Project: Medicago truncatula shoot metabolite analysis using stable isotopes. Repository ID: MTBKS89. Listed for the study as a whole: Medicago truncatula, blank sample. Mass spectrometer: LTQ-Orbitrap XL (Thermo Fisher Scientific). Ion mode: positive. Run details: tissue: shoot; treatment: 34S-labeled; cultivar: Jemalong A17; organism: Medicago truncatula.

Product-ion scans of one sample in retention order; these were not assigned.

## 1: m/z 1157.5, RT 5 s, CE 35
mz,intensity
715.6,100

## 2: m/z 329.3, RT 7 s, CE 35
mz,intensity
188.2,10
207.2,12
225.5,15
227.1,28
311.4,18
313.6,6
329.1,100

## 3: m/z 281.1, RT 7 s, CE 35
mz,intensity
224.4,2
249.1,6
265.1,100
266.1,7
267.2,3

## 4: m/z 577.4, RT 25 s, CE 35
mz,intensity
469.0,100

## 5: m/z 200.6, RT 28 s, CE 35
mz,intensity
178.3,100

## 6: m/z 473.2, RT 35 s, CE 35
mz,intensity
464.7,100

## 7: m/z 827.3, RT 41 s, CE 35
mz,intensity
713.7,100

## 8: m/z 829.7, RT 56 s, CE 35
mz,intensity
244.3,100

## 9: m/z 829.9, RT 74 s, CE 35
mz,intensity
521.9,100

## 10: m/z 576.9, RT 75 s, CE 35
mz,intensity
220.7,100

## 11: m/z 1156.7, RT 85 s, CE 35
mz,intensity
769.9,100

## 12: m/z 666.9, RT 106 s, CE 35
mz,intensity
175.2,100

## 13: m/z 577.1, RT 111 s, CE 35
mz,intensity
379.4,100

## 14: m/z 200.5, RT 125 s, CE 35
mz,intensity
128.2,100

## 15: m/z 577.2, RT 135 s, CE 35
mz,intensity
555.4,100

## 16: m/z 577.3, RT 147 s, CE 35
mz,intensity
225.7,100

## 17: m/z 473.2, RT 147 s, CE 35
mz,intensity
158.1,100

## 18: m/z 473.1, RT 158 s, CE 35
mz,intensity
462.8,100

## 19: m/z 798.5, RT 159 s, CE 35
mz,intensity
223.3,100

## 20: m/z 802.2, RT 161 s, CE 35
mz,intensity
389.8,100

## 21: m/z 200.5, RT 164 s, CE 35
mz,intensity
191.5,100

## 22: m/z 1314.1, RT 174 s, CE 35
mz,intensity
1139.4,100

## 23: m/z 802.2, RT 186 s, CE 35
mz,intensity
326.1,100

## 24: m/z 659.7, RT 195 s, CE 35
mz,intensity
564.0,100

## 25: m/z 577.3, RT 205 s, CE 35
mz,intensity
421.9,100

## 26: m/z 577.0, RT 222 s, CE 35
mz,intensity
546.6,100

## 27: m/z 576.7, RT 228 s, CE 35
mz,intensity
489.4,100

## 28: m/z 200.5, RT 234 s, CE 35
mz,intensity
197.1,100

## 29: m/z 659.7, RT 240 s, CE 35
mz,intensity
391.5,100

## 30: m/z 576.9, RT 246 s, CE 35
mz,intensity
239.1,80
488.9,100
